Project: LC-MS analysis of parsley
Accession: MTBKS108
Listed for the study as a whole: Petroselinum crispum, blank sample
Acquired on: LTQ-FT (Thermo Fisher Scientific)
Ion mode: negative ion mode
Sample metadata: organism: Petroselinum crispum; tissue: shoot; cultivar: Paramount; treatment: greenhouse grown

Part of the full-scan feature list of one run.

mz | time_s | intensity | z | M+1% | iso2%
667.3178 | 3023 | 2.3e5 | 1 | 33 | -
489.1978 | 3023 | 1.5e5 | 1 | 25 | -
691.1507 | 3026 | 4.2e5 | 1 | 37 | 13
607.1619 | 3026 | 1.7e5 | 1 | 26 | -
653.1718 | 3026 | 1.6e5 | 1 | 30 | -
1167.2428 | 3037 | 3.9e5 | 1 | 59 | 25
1035.2024 | 3040 | 7.1e6 | 1 | 52 | 19
473.1090 | 3040 | 1.5e6 | 1 | 25 | 5
517.0987 | 3040 | 1.1e6 | - | - | -
935.2798 | 3040 | 2.2e5 | 1 | 49 | 25
1294.2558 | 3040 | 1.9e5 | 2 | 143 | -
311.0561 | 3040 | 1.9e5 | 1 | 18 | -
563.1041 | 3040 | 1.9e5 | 1 | 30 | -
939.3123 | 3040 | 1.6e5 | 1 | 50 | -
269.0458 | 3044 | 2.6e6 | 1 | 17 | 2
1253.2438 | 3044 | 3.8e5 | 1 | 66 | 27
776.1510 | 3044 | 2.5e5 | 2 | 88 | -
1283.2549 | 3044 | 2.4e5 | 1 | 68 | 24
765.1507 | 3047 | 9.0e5 | 1 | 36 | 12
575.1404 | 3051 | 1.6e5 | 1 | 29 | -
493.2289 | 3055 | 5.3e5 | 1 | 23 | -
447.2237 | 3055 | 3.2e5 | 1 | 24 | -
501.1612 | 3055 | 3.2e5 | 1 | 24 | -
965.3289 | 3055 | 2.9e5 | 1 | 50 | -
515.1771 | 3055 | 1.6e5 | - | - | -
709.1770 | 3059 | 2.4e5 | 1 | 40 | -
553.2133 | 3059 | 2.2e5 | 1 | 26 | -
1065.2128 | 3075 | 9.8e5 | 1 | 54 | 19
735.1803 | 3075 | 4.9e5 | 1 | 35 | -
691.1899 | 3075 | 2.1e5 | 1 | 32 | -
1095.2235 | 3078 | 2.3e6 | 1 | 56 | 21
299.0562 | 3078 | 1.4e6 | 1 | 17 | 3
635.2554 | 3078 | 7.1e5 | 1 | 30 | 9
1197.2542 | 3078 | 2.6e5 | - | - | -
677.1717 | 3082 | 5.9e5 | 1 | 34 | -
675.2661 | 3085 | 3.9e5 | 1 | 45 | 9
651.3222 | 3089 | 1.5e5 | - | - | -
577.2141 | 3093 | 1.6e5 | 1 | 29 | -
547.1093 | 3097 | 1.8e6 | 1 | 29 | 7
503.1193 | 3097 | 1.4e6 | 1 | 27 | 5
1198.2578 | 3097 | 1.6e5 | 1 | 50 | -
1139.3073 | 3101 | 2.3e5 | 1 | 50 | -
591.1932 | 3105 | 5.9e5 | 1 | 29 | -
547.2028 | 3105 | 3.6e5 | - | - | -
855.1984 | 3113 | 2.2e5 | 1 | 44 | 14
599.1981 | 3117 | 3.3e5 | 1 | 30 | 8
413.1454 | 3117 | 2.1e5 | 1 | 21 | -
689.3017 | 3117 | 1.7e5 | 1 | 34 | -
749.1917 | 3139 | 1.8e6 | 1 | 38 | 15
605.1507 | 3139 | 1.7e6 | 1 | 31 | 8
493.2287 | 3139 | 1.1e6 | 1 | 26 | 4
447.2237 | 3139 | 9.8e5 | 1 | 22 | 4
705.2026 | 3139 | 6.6e5 | 1 | 36 | 13
651.1556 | 3139 | 4.2e5 | 1 | 32 | -
1197.4238 | 3139 | 2.5e5 | 1 | 61 | 18
691.1510 | 3143 | 4.7e5 | 1 | 34 | -
423.2234 | 3146 | 5.6e5 | 1 | 20 | -
469.2289 | 3146 | 3.9e5 | 1 | 22 | -
719.2183 | 3155 | 1.2e6 | 1 | 38 | 10
693.1664 | 3159 | 1.6e6 | 1 | 34 | 11
1387.3346 | 3159 | 1.5e5 | - | - | -
353.1606 | 3162 | 1.5e5 | 1 | 19 | -
883.2288 | 3171 | 2.7e5 | 1 | 47 | 15
663.1558 | 3171 | 1.9e5 | 1 | 31 | -
825.1877 | 3176 | 3.1e5 | 1 | 46 | -
639.1354 | 3185 | 1.8e5 | 1 | 35 | -
795.1768 | 3191 | 5.9e5 | 1 | 42 | 12
531.1806 | 3191 | 2.3e5 | 1 | 32 | -
751.1870 | 3191 | 2.0e5 | 1 | 39 | 12
635.1616 | 3196 | 2.3e5 | 1 | 33 | 9
847.2296 | 3196 | 1.9e5 | 1 | 44 | -
781.2150 | 3201 | 1.5e5 | 1 | 35 | -
447.2237 | 3208 | 3.0e5 | 1 | 25 | -
493.2288 | 3212 | 2.6e5 | 1 | 24 | 5
449.2756 | 3212 | 1.9e5 | 1 | 25 | -
633.1452 | 3230 | 1.1e6 | 1 | 33 | -
589.1557 | 3230 | 5.8e5 | 1 | 32 | 8
423.2235 | 3239 | 2.7e5 | 1 | 21 | -
469.2289 | 3239 | 1.9e5 | 1 | 20 | -
649.1397 | 3249 | 7.2e5 | 1 | 32 | 9
623.1980 | 3249 | 1.6e5 | 1 | 31 | -
653.1502 | 3261 | 1.1e6 | 1 | 35 | 10
805.2182 | 3270 | 1.8e6 | 1 | 40 | 12
761.2303 | 3270 | 4.6e5 | 1 | 39 | 11
633.1849 | 3274 | 1.7e5 | 1 | 31 | -
577.2862 | 3292 | 1.8e5 | 1 | 29 | -
507.1868 | 3297 | 2.8e5 | 1 | 27 | 5
623.1398 | 3301 | 2.4e6 | 1 | 34 | 8
1247.2838 | 3301 | 1.6e5 | - | - | -
683.1609 | 3305 | 2.2e5 | 1 | 36 | 10
491.2860 | 3305 | 1.7e5 | 1 | 28 | -
471.1295 | 3309 | 9.8e5 | 1 | 28 | 5
1081.4097 | 3314 | 3.9e5 | 1 | 57 | 20
649.1398 | 3323 | 1.0e6 | 1 | 33 | 9
605.1506 | 3323 | 6.3e5 | 1 | 31 | 8
653.1510 | 3342 | 4.5e5 | 1 | 35 | -
949.3319 | 3342 | 2.3e5 | 1 | 48 | -
745.2340 | 3347 | 2.3e5 | 1 | 43 | -
577.2857 | 3347 | 1.5e5 | 1 | 26 | -
615.1715 | 3350 | 4.6e6 | 1 | 33 | 9
1231.3512 | 3350 | 1.7e5 | 1 | 62 | 28
1173.3066 | 3353 | 1.0e6 | 1 | 63 | 25
557.1297 | 3360 | 7.6e6 | 1 | 30 | 8
513.1401 | 3360 | 1.6e6 | 1 | 28 | 7
1115.2671 | 3360 | 1.5e6 | 1 | 60 | 27
1029.2660 | 3367 | 3.5e5 | 1 | 61 | 23
471.1297 | 3371 | 8.5e5 | 1 | 27 | 5
1167.4095 | 3380 | 3.0e5 | 1 | 58 | -
1292.4655 | 3398 | 4.3e5 | 1 | 67 | 37
676.2909 | 3398 | 3.8e5 | 1 | 40 | -
1231.8429 | 3398 | 2.3e5 | 1 | 45 | -
615.1711 | 3401 | 3.0e7 | 1 | 32 | 8
1265.3135 | 3401 | 3.4e5 | - | - | -
649.1403 | 3401 | 2.2e5 | - | - | -
1231.3462 | 3404 | 1.3e7 | 1 | 67 | 28
1335.3622 | 3404 | 1.8e5 | 1 | 60 | -
1087.3076 | 3408 | 1.3e6 | 1 | 58 | 23
1173.3058 | 3414 | 8.8e6 | 1 | 63 | 25
471.1299 | 3414 | 1.5e6 | 1 | 28 | 5
469.1515 | 3414 | 3.1e5 | - | - | -
943.2650 | 3414 | 1.9e5 | 1 | 54 | -
1029.2663 | 3417 | 2.1e6 | 1 | 56 | 18
1423.8550 | 3417 | 2.8e5 | - | - | -
959.3169 | 3417 | 2.3e5 | 1 | 40 | -
163.0402 | 3423 | 3.1e5 | - | - | -
1115.2640 | 3426 | 2.7e7 | 1 | 59 | 23
513.1400 | 3426 | 6.9e6 | 1 | 27 | 6
557.1297 | 3429 | 2.4e7 | 1 | 29 | 8
1394.3313 | 3429 | 9.5e5 | 2 | 138 | -
349.0931 | 3429 | 2.8e5 | 1 | 21 | -
1115.7633 | 3432 | 4.3e5 | 1 | 36 | -
831.2338 | 3453 | 5.2e5 | 1 | 43 | 13
925.4787 | 3493 | 1.6e5 | 1 | 57 | -
471.1295 | 3520 | 1.0e6 | 1 | 27 | 5
733.1975 | 3525 | 1.0e6 | 1 | 37 | 12
689.2076 | 3525 | 5.2e5 | 1 | 38 | 9
615.1712 | 3556 | 9.3e5 | 1 | 33 | 8
933.3176 | 3561 | 2.5e5 | 1 | 52 | 19
979.3221 | 3561 | 2.2e5 | 1 | 58 | -
689.2079 | 3571 | 1.5e5 | 1 | 36 | -
649.1398 | 3582 | 1.2e6 | 1 | 32 | 10
605.1506 | 3582 | 8.2e5 | 1 | 29 | 7
981.3019 | 3592 | 2.0e5 | 1 | 54 | 18
513.1398 | 3596 | 5.9e5 | 1 | 29 | -
557.1297 | 3596 | 5.6e5 | 1 | 30 | 7
1115.2643 | 3596 | 2.8e5 | 1 | 61 | 23
649.1399 | 3632 | 3.3e5 | 1 | 33 | -
1029.2648 | 3632 | 2.3e5 | 1 | 56 | 21
643.2769 | 3642 | 1.5e5 | 1 | 41 | -
649.1400 | 3680 | 7.1e5 | 1 | 32 | 12
605.1508 | 3680 | 4.5e5 | 1 | 30 | 7
1032.4925 | 3811 | 1.5e5 | 1 | 56 | 23
924.4515 | 3858 | 4.8e5 | 1 | 50 | 20
1002.4814 | 3863 | 2.1e5 | 1 | 53 | 23
649.1396 | 3912 | 4.4e5 | 1 | 31 | 10
605.1505 | 3912 | 3.5e5 | 1 | 32 | 8
693.3327 | 3939 | 3.1e5 | 1 | 36 | 10
649.1397 | 3966 | 2.8e5 | 1 | 32 | 10
605.1506 | 3966 | 2.2e5 | 1 | 31 | 7
649.1394 | 4089 | 8.3e5 | 1 | 32 | 10
605.1503 | 4089 | 6.9e5 | 1 | 31 | 8
649.1399 | 4105 | 3.7e5 | 1 | 33 | 10
605.1506 | 4105 | 3.0e5 | 1 | 32 | 7
649.1395 | 4135 | 3.4e5 | 1 | 33 | 9
605.1505 | 4135 | 3.0e5 | 1 | 30 | 7
649.1398 | 4274 | 1.8e5 | 1 | 34 | 11
605.1506 | 4274 | 1.7e5 | 1 | 29 | -
721.3634 | 4329 | 1.5e6 | 1 | 38 | 11
675.3595 | 4329 | 4.0e5 | 1 | 37 | 9
531.2803 | 4403 | 7.7e5 | 1 | 30 | 6
485.2754 | 4403 | 1.5e5 | 1 | 25 | 5
737.3516 | 4407 | 1.8e5 | 1 | 46 | -
721.3624 | 4411 | 2.4e5 | 1 | 35 | 10
251.0713 | 4420 | 3.7e6 | 1 | 17 | 1
293.1757 | 4458 | 1.2e6 | 1 | 19 | 2
587.3579 | 4458 | 2.9e5 | 1 | 36 | 8
236.1055 | 4458 | 2.8e5 | 1 | 13 | 1
221.1550 | 4458 | 2.3e5 | 1 | 14 | -
727.2375 | 4557 | 8.8e5 | 1 | 44 | 12
723.3793 | 4587 | 3.8e5 | 1 | 38 | 11
562.3148 | 4603 | 2.4e5 | 1 | 30 | 6
605.1506 | 4608 | 3.1e5 | 1 | 30 | 8
649.1399 | 4608 | 2.6e5 | 1 | 33 | 10
605.1508 | 4645 | 1.8e5 | 1 | 30 | 7
649.1402 | 4645 | 1.5e5 | 1 | 35 | 11
476.2778 | 4702 | 5.4e5 | 1 | 26 | 4
605.1506 | 4721 | 1.8e5 | 1 | 31 | 8
699.3794 | 4774 | 1.0e6 | 1 | 37 | 9
653.3744 | 4774 | 3.7e5 | 1 | 34 | 8
476.2779 | 4781 | 7.2e5 | 1 | 26 | 4
564.3300 | 4835 | 7.7e5 | 1 | 30 | 6
559.3122 | 4870 | 5.4e5 | 1 | 31 | 7
699.3798 | 4885 | 2.1e5 | 1 | 37 | 9
564.3298 | 4923 | 1.4e6 | 1 | 30 | 6
504.3094 | 4923 | 1.5e5 | 1 | 27 | 4
485.2822 | 4943 | 2.9e5 | 1 | 33 | 6
605.1505 | 4943 | 1.8e5 | 1 | 32 | 8
431.2437 | 4990 | 1.4e6 | 1 | 28 | 5
452.2778 | 5014 | 9.4e5 | 1 | 23 | 4
605.1506 | 5023 | 1.9e5 | 1 | 31 | 9
